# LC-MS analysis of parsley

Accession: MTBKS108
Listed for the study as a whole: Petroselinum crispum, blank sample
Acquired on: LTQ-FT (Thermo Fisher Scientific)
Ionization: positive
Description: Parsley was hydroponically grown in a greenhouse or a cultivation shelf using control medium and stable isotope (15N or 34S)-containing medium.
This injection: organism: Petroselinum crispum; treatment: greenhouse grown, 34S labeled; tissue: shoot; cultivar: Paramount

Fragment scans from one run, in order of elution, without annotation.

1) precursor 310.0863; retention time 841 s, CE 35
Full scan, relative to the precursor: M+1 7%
Product m/z           Relative intensity
117.9399              1
145.9027              3
163.9370              25
179.0519              1
180.9485              100
234.9975              16
247.1245              1
274.1032              1
291.3193              1
292.1108              5
293.1154              2

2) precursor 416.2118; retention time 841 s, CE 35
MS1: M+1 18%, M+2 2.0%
Product m/z           Relative intensity
118.0403              39
118.9385              2
137.0060              100
236.1879              1
253.9113              2
297.3002              4
298.1219              9
298.8909              38
380.1503              1
396.9650              2
398.3727              3

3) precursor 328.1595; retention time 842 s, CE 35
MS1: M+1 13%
Product m/z           Relative intensity
118.0504              3
130.1546              3
147.9672              30
166.0742              100
172.9717              1
196.0608              4
199.2426              1
211.1999              2
218.1487              2
232.9631              1
247.7991              1
251.8303              3
266.8889              1
282.2654              9
284.1940              3
310.2214              14

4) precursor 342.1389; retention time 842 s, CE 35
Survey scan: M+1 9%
Product m/z           Relative intensity
118.0062              25
157.0503              12
160.8014              10
161.9325              13
162.9514              34
180.0268              100
201.0976              21
241.1473              33
280.2070              24
296.8955              12
306.2636              42
315.7755              19
323.0137              32
324.2646              25

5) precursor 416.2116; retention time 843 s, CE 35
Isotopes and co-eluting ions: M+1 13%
Product m/z           Relative intensity
118.0348              35
118.9755              4
136.9475              100
170.0717              2
284.0440              4
298.3596              18
299.0308              26
300.1082              1
370.9464              2
397.2661              2
398.2990              2
399.1993              1

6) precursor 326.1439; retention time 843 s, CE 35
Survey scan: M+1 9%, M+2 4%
Product m/z           Relative intensity
105.0348              3
117.9992              100
129.9133              3
134.9774              1
148.0603              5
156.0485              2
163.1412              3
164.1567              13
192.9991              3
196.8975              1
208.9570              2
213.0622              2
213.9518              2
215.0147              2
233.2073              2
245.1482              3
260.1398              6
268.2082              9
269.1758              45
270.2290              8
280.0623              4
282.1445              2
284.1951              2
290.2408              12
296.2678              3
307.0770              2
308.1049              52
309.1991              6

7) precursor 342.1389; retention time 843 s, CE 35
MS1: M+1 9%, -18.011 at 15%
Product m/z           Relative intensity
180.0301              91
227.0780              7
244.0901              12
267.0571              16
282.1924              30
312.1389              13
314.7032              14
323.9607              100
325.2762              12
326.3773              15

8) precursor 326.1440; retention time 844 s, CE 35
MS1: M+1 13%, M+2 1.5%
Product m/z           Relative intensity
117.9277              95
123.9083              5
125.0567              4
127.0068              5
156.0132              9
164.0399              6
166.0054              8
166.9999              6
181.2174              6
186.8990              5
194.0433              25
206.0986              5
214.8884              3
236.1509              11
247.8593              5
252.1655              13
254.1040              7
262.0329              6
266.2497              12
268.1273              5
269.1536              100
270.2731              76
290.2212              21
296.1454              3
298.1891              12
308.1940              62
309.2523              5
317.1767              8

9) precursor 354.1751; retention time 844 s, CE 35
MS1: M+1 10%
Product m/z           Relative intensity
130.0895              4
145.9519              4
155.9752              38
161.8597              5
164.0462              13
174.1252              100
180.9919              78
192.0610              27
199.0843              4
246.8213              9
250.9467              5
252.0120              4
267.0729              4
278.2274              4
288.0220              10
293.1496              6
308.2638              8
313.3573              7
331.7939              10
336.1320              24
337.2319              16
345.9642              27

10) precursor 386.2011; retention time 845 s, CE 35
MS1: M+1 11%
Product m/z           Relative intensity
117.9885              100
135.9181              2
136.9837              2
142.9496              2
224.1024              24
224.8465              3
226.8159              2
228.1712              3
250.8890              1
252.0013              2
257.1376              3
268.8918              21
279.9531              2
280.7651              2
305.6991              2
321.6541              1
323.8624              1
326.2820              2
326.9237              2
332.3759              2
337.9691              2
342.2827              2
348.2067              4
368.3056              17
369.2654              4

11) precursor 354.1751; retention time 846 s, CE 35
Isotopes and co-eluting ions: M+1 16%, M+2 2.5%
Product m/z           Relative intensity
111.8545              4
118.0452              7
150.8136              6
155.8658              24
163.9456              25
174.0632              100
181.0095              42
190.8623              3
192.0242              37
194.1727              4
209.9907              3
235.1283              3
251.1846              8
251.9753              6
263.0799              6
264.9473              5
275.0210              2
276.3054              7
279.2333              7
280.2190              4
292.1792              3
294.1002              6
296.0168              3
307.9254              15
309.2918              1
310.2603              3
336.2892              18

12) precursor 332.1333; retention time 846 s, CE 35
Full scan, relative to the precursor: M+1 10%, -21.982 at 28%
Product m/z           Relative intensity
108.0370              2
136.0162              2
151.9601              7
170.0182              9
314.1505              100

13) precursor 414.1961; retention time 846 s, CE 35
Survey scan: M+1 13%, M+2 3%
Product m/z           Relative intensity
135.0984              11
197.8522              7
206.2161              13
216.0713              33
222.9954              16
233.9986              100
244.9847              20
252.1626              41
269.2136              9
274.2689              5
285.2147              5
297.1633              8
316.0888              9
340.0961              11
342.2576              4
352.1068              24
354.2976              18
366.0113              10
369.2480              16
370.3317              5
378.0897              22
382.0138              27
386.4658              12
395.4550              19
396.1082              71

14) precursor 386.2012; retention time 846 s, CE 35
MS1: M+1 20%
Product m/z           Relative intensity
109.0290              2
118.0211              100
132.8251              3
150.0427              3
158.0577              3
192.1053              3
197.9987              3
206.0168              15
208.1385              5
222.9504              3
224.0178              2
225.0013              3
228.2089              4
243.0172              3
250.2038              8
255.0459              2
269.0387              29
270.9197              3
277.9130              5
321.8064              9
324.2002              9
326.0402              9
328.3899              14
340.4056              3
341.1767              2
368.0559              22
369.2363              8
377.7276              4

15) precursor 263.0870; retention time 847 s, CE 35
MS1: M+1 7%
Product m/z           Relative intensity
129.9630              2
134.0336              7
147.0139              5
217.0067              4
217.9906              1
227.1718              20
227.9951              47
244.9801              100
245.9189              45

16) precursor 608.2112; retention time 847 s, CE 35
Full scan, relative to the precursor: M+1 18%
Product m/z           Relative intensity
204.0210              8
277.0596              17
284.1757              7
297.0028              15
302.3743              22
314.2056              11
324.2056              8
394.1577              25
399.9937              20
405.2042              13
411.0836              9
418.4081              18
446.0359              37
474.8069              9
475.7143              32
476.3812              16
490.2979              11
505.4685              9
509.3995              8
518.2383              10
520.4053              14
544.1500              11
554.2000              9
558.1558              7
564.4313              20
572.2762              30
586.9964              9
590.2429              100

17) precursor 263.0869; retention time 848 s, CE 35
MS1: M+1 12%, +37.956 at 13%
Product m/z           Relative intensity
130.0784              1
133.9461              11
147.0416              5
217.1214              4
227.1464              18
227.9046              47
244.9905              100
245.9745              38

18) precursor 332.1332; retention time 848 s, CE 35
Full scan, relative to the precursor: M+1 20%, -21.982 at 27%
Product m/z           Relative intensity
107.9751              2
136.0445              1
151.9725              7
170.1211              8
314.1753              100

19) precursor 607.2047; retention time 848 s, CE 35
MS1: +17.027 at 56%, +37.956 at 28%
Product m/z           Relative intensity
274.3023              9
322.0365              6
322.7840              45
324.9302              14
332.2431              8
345.1447              14
353.2393              17
359.0574              6
376.8727              6
381.1675              6
399.2331              12
404.4492              6
407.1199              13
409.2815              17
427.1417              13
436.1642              6
445.2297              36
459.6508              6
465.9523              11
468.1247              8
474.3221              10
474.9767              21
541.3177              10
553.1835              12
561.3979              9
571.9974              6
580.6273              11
589.1271              100

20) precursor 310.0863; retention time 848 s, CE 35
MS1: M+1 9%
Product m/z           Relative intensity
146.0254              2
146.9974              2
163.9021              22
165.0072              21
180.9767              89
181.9313              100
218.0440              1
235.1459              7
236.0256              21
248.0745              1
275.1346              2
293.0411              15
294.1890              3

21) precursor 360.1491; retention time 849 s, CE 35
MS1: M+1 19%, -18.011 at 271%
Product m/z           Relative intensity
123.1302              5
145.9565              5
147.9939              9
160.1203              6
178.9835              12
180.1247              17
195.9957              16
196.9357              19
198.0772              48
213.0807              16
223.2453              18
227.9973              7
237.2124              5
270.1067              100
271.9745              6
275.2759              6
278.9189              7
279.7954              9
294.2054              37
297.7296              6
299.9917              8
314.1592              23
324.2010              32
330.0202              7
332.2648              7
342.0570              85
345.0613              7
351.1793              7

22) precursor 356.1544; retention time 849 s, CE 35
Product m/z           Relative intensity
117.1031              6
132.0224              13
144.0228              4
149.9009              4
156.0066              5
158.0224              4
159.9834              92
176.1158              68
177.1227              3
184.0219              12
194.1075              100
201.1712              4
209.0904              17
217.1149              12
227.0068              4
234.1969              8
235.0116              10
237.1326              6
268.2906              7
274.6992              5
294.0016              7
310.2857              27
320.1233              12
327.3900              7
338.0670              69
339.1525              9
341.3918              5
346.7498              6

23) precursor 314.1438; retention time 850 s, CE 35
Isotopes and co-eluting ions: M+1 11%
Product m/z           Relative intensity
108.0131              86
133.9236              28
136.0662              100
151.9923              99
165.9943              7
182.0294              7
183.0600              9
185.0292              5
194.0394              5
207.9911              9
213.0987              7
215.9995              6
216.9544              14
225.9406              7
236.2184              8
248.1966              5
249.8022              5
254.0529              24
266.0378              8
268.2101              20
269.0567              10
269.9798              22
271.1960              20
271.8755              10
283.7876              6
296.1515              98
297.1208              13
301.8848              7

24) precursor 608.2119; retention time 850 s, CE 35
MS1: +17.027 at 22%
Product m/z           Relative intensity
196.1389              10
264.9447              14
284.1117              14
286.0442              24
294.3618              8
312.7592              16
335.0035              6
377.4476              15
387.4532              9
392.8141              12
400.4072              10
406.2027              9
414.1359              7
418.0012              32
427.4601              20
428.2281              7
432.3917              11
436.2913              16
447.3870              6
458.2130              10
476.1334              8
503.2307              8
505.6993              10
521.0512              15
543.6391              8
554.3583              16
572.1161              25
589.9879              100

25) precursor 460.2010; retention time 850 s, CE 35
Product m/z           Relative intensity
194.0416              4
212.2308              13
230.9600              42
234.0623              6
245.2202              16
246.2886              9
248.7644              21
267.1550              4
271.0970              5
280.0169              27
281.0450              5
284.2361              6
288.1225              4
289.1622              4
298.1288              22
302.8426              5
324.9978              13
328.0822              4
331.1768              4
337.3685              6
389.0216              36
406.1731              6
406.9618              31
416.3171              35
424.6777              100
441.0448              5
442.2480              21
443.3314              4

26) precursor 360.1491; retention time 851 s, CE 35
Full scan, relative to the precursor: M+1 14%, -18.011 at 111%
Product m/z           Relative intensity
124.8862              8
133.0336              10
134.0266              12
147.8837              15
179.0586              12
180.1243              16
184.9933              10
196.2325              67
197.0381              8
198.0909              92
209.1583              8
222.7886              36
245.1676              17
252.0880              7
253.1882              8
260.2175              8
270.1437              100
288.2480              13
294.2067              20
300.1849              10
303.8921              16
314.2599              12
315.2741              10
316.1630              9
324.1667              70
324.7998              8
332.1627              12
342.3296              97

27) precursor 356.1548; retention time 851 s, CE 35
Product m/z           Relative intensity
117.0472              4
131.8433              3
147.8720              4
160.0254              42
175.1026              6
176.0226              58
176.9893              5
178.0487              5
193.2285              12
194.0994              100
199.0788              3
201.0245              5
227.1107              7
241.2697              20
249.2298              4
265.8793              10
270.2856              6
294.3564              3
296.1024              7
296.7672              6
311.0737              10
312.1434              4
314.1979              5
324.2163              4
327.1840              8
328.0453              6
338.2471              52
339.2404              10

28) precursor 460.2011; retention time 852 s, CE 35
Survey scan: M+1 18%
Product m/z           Relative intensity
173.1485              5
194.2357              8
211.9902              25
230.8999              33
245.0201              6
245.9806              7
248.8622              45
259.2008              9
280.0198              12
288.9604              8
297.9504              32
302.9268              6
312.2019              16
321.0614              7
328.3672              25
341.9990              6
345.1197              8
354.2197              5
358.1806              8
381.0646              6
389.0963              31
406.0500              14
406.9772              98
416.2073              54
424.8701              100
442.2361              48
451.9716              9
453.7995              7

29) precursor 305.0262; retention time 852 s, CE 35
Product m/z           Relative intensity
106.9997              4
130.0684              38
133.8724              3
142.1840              18
143.0217              7
156.9876              3
158.0245              4
171.9391              5
175.0794              7
189.1549              100
200.0347              8
203.1230              20
209.9162              6
212.9951              3
228.0589              4
229.1203              5
241.2902              4
245.2839              9
245.9661              5
257.9077              4
259.0879              22
261.0961              15
261.9917              4
268.0683              7
274.2821              3
277.1715              4
286.1130              41
287.1852              25

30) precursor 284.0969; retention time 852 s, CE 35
Product m/z           Relative intensity
94.8784               3
97.0328               2
104.9646              24
126.9676              5
135.1083              7
135.9737              3
145.0185              8
150.1344              5
153.0178              3
165.1810              3
166.9070              3
176.1999              2
191.0740              3
194.0629              2
196.0686              6
198.1186              3
224.0421              11
230.2916              10
231.0266              38
235.8976              3
238.1376              11
239.1147              2
242.9680              2
248.0326              44
249.0809              100
255.0289              2
266.0983              35
270.0571              25

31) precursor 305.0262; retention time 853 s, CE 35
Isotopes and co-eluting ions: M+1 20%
Product m/z           Relative intensity
114.9246              3
129.9930              40
142.1512              11
142.8507              8
154.1916              3
157.9820              3
163.8244              3
172.8108              3
175.1792              11
189.1486              100
200.0607              6
203.1103              7
207.0601              3
210.0966              4
213.0356              4
228.0781              5
231.2026              3
245.2041              8
246.2009              4
256.2398              10
258.0899              5
259.1783              18
261.1025              9
263.9111              2
270.0884              4
273.2326              3
286.1785              40
286.9452              18

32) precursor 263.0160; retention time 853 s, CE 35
Product m/z           Relative intensity
129.9464              1
134.0000              13
147.0631              5
217.0796              3
218.0131              1
227.1488              21
228.0266              36
244.9634              100
245.9378              37

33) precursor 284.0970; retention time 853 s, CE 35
Product m/z           Relative intensity
95.0204               6
97.0650               3
104.9361              23
109.0436              7
149.1391              3
149.9908              4
153.0214              7
163.1119              3
166.8514              5
168.9684              2
200.1883              3
206.0154              4
209.0696              2
213.0660              3
220.1817              3
225.0469              3
230.9081              54
238.0934              17
240.1664              2
241.1940              3
242.0917              3
247.3136              18
248.2881              66
249.0240              100
265.2714              18
266.0922              37
266.9620              4
269.9525              22

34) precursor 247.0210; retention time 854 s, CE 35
Product m/z           Relative intensity
121.0508              1
147.0553              2
148.0434              3
163.0205              1
164.9235              1
171.8739              3
172.9116              2
187.1694              1
201.1722              6
204.9739              2
229.0749              100
230.0415              3
232.1339              2

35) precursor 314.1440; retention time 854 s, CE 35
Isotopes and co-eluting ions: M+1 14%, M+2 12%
Product m/z           Relative intensity
108.0705              58
134.0637              17
135.0462              8
136.0042              83
147.0933              3
152.0654              100
154.1675              5
161.1060              4
164.9094              4
182.0526              5
194.0805              5
194.9133              3
217.0190              4
218.0650              3
223.2278              3
224.1446              10
226.2237              3
254.1507              8
268.2498              11
270.0406              9
271.1464              7
278.1117              13
279.1260              16
296.1652              86
297.1874              18
299.2437              6
300.1555              9
305.2536              4

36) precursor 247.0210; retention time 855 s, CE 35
Product m/z           Relative intensity
118.9095              1
120.9830              2
129.9979              1
133.1519              1
148.0690              2
172.0737              1
172.9559              2
183.9930              1
196.1787              1
200.1628              1
201.0270              7
205.0379              1
210.7985              4
212.1637              3
228.8588              100
229.9173              3
232.1309              3

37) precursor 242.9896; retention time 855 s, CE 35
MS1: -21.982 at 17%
Product m/z           Relative intensity
85.0045               12
96.9738               5
102.9657              7
126.1438              2
129.0388              5
130.1122              3
131.9885              2
137.0961              9
144.1803              4
153.8611              2
155.0304              2
165.0799              3
167.1678              2
178.0860              3
178.9734              4
181.9806              5
182.9182              3
188.9250              3
196.1078              50
197.1816              31
198.0494              2
199.2330              6
209.0753              3
213.9545              3
215.2195              3
223.9221              50
225.0157              100
226.1625              19

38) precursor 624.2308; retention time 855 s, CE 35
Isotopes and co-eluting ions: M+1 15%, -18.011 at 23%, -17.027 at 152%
Product m/z           Relative intensity
227.1512              13
250.8332              8
255.0557              5
282.0987              21
284.9538              55
289.1814              11
291.0609              6
299.6843              6
325.1638              23
330.3278              11
342.0182              6
344.1965              13
352.1667              6
423.3908              16
450.2929              14
455.0887              10
456.9531              8
461.2482              17
462.4308              10
474.8397              22
476.1519              11
492.1020              8
525.8965              8
572.3350              10
588.7404              38
605.7751              59
606.7811              100

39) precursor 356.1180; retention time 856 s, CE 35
Product m/z           Relative intensity
117.1462              5
118.0404              5
156.0636              4
158.0420              6
159.9524              48
164.0092              7
175.0647              5
176.0565              61
176.9060              15
185.0457              4
192.1750              7
194.0041              100
217.0592              6
241.2872              8
264.1839              5
266.9561              6
296.1741              8
310.1570              11
312.2809              11
320.2477              5
328.3647              5
331.9220              4
332.9908              8
336.1823              7
337.1494              5
338.1934              85
339.1241              12
348.4126              5

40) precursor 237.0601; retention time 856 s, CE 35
Product m/z           Relative intensity
126.9805              2
130.9958              2
132.9689              2
151.0656              9
155.9600              5
161.8352              2
166.0813              100
167.0387              19
168.0064              1
173.0870              1
179.9929              12
181.1743              1
182.9550              4
188.9028              1
189.8471              2
191.0325              13
193.1189              7
195.0018              1
201.0329              2
206.9836              4
209.0751              5
219.0403              28
220.1928              6
221.2012              3

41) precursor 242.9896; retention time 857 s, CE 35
Product m/z           Relative intensity
83.8816               4
84.9518               10
103.0180              5
128.0431              4
130.1053              5
137.0066              4
145.0553              5
156.0450              2
159.0084              2
164.0335              3
165.1768              2
168.9032              6
177.0407              5
182.2063              2
183.0113              7
189.0638              4
196.0340              40
197.1210              22
198.1847              5
199.1276              3
206.2148              3
207.1800              4
209.0776              3
214.1509              6
215.1016              4
224.0791              100
225.0028              80
226.2532              12

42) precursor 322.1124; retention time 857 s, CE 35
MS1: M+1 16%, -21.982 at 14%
Product m/z           Relative intensity
116.0901              1
118.0564              50
142.0459              6
143.0273              1
160.0045              12
162.0569              7
163.9027              7
175.1819              2
176.0213              3
179.0120              2
180.0108              18
180.9586              42
186.0341              1
192.9962              100
205.0446              6
219.2143              1
248.0211              1
262.2847              1
265.2758              2
276.0660              3
277.8976              30
279.0159              1
286.1412              2
290.2505              2
303.3701              4
304.1227              21
305.0868              5
313.0616              10

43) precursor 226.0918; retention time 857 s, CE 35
Product m/z           Relative intensity
73.9187               1
97.0331               2
120.1619              1
130.0279              7
139.0079              1
155.9867              2
166.9742              2
168.1917              1
180.0733              7
182.0065              2
190.1484              6
190.9300              19
194.1373              1
196.0235              2
198.1087              4
208.0324              100
209.0019              23
209.8546              1
216.9398              2

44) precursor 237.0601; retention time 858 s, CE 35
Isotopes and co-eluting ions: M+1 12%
Product m/z           Relative intensity
133.1658              1
151.0578              7
165.9752              100
167.0314              15
173.1876              1
174.8202              1
177.1857              4
179.0792              2
180.1937              6
183.0643              3
189.0270              3
190.8822              23
192.8905              2
200.9491              2
205.0381              2
207.1904              2
208.8411              8
218.9559              19
221.0083              7

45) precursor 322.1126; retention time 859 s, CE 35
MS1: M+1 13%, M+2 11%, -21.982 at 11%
Product m/z           Relative intensity
117.9661              86
129.9564              1
141.9771              2
147.0156              1
160.0771              9
161.9629              10
163.9650              14
176.8152              2
180.0973              16
181.0766              54
193.0074              100
205.2238              1
250.0877              2
260.1410              2
276.2516              2
278.0275              39
286.0341              4
287.1019              2
304.0073              16
305.0338              3

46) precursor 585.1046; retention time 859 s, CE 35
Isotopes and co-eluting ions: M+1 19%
Product m/z           Relative intensity
251.2004              6
277.2541              9
303.1371              10
313.1235              10
323.1547              7
332.8009              7
352.8917              19
362.8985              6
380.0079              8
381.1243              100
393.1204              10
404.8644              6
409.0751              17
422.1328              8
423.1116              30
439.0163              6
451.2792              19
453.1219              22
456.0147              28
469.3911              7
471.3777              16
472.7973              8
493.4647              30
519.0646              16
523.1442              21
527.9577              6
541.0552              6
567.1374              50

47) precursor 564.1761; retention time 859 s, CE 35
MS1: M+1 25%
Product m/z           Relative intensity
181.9058              13
189.0244              14
226.2049              12
234.0500              12
281.2124              22
313.2266              45
359.8404              100
360.7419              13
381.2989              39
384.4742              36
387.3311              23
392.0511              12
419.4412              17
429.1557              23
430.4833              16
441.3881              39
448.3933              13
452.3107              30
458.1025              24
474.3210              36
484.0632              56
485.8053              14
502.2812              13
510.7137              14
520.3422              23
532.2522              23
545.4642              27
546.3530              31

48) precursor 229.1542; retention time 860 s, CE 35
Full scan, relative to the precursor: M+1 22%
Product m/z           Relative intensity
69.8912               17
113.9202              3
124.0498              8
126.0508              3
141.9222              100
170.0546              8
210.9307              3

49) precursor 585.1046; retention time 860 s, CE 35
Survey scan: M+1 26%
Product m/z           Relative intensity
231.1370              7
243.1597              6
312.8976              12
321.6782              5
358.2440              10
363.0527              6
373.0732              9
377.1396              9
381.0366              100
386.9371              12
389.1947              8
393.0811              6
405.0214              11
408.9123              22
409.7458              11
413.0396              6
421.2767              6
423.0278              30
439.0871              7
451.1256              8
453.3477              10
455.2070              8
483.1268              14
493.0781              29
542.7782              6
549.2638              7
565.8978              8
567.2771              71

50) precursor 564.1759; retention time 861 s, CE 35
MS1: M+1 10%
Product m/z           Relative intensity
182.9259              9
186.8056              10
241.9316              15
251.2518              19
266.0386              11
270.3241              10
281.8146              27
310.0189              23
312.8555              10
324.3651              11
325.8862              10
342.9196              62
348.1901              10
359.9773              85
371.0232              10
383.9185              14
388.1898              73
397.2467              12
401.6677              35
431.2031              15
432.3864              15
433.9244              22
436.1595              26
466.0394              18
501.1606              11
505.2136              10
530.4909              15
546.4638              100

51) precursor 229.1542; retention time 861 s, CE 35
Product m/z           Relative intensity
70.0050               17
113.9788              4
123.9374              7
126.1002              3
141.9949              100
170.0230              9
211.0551              3
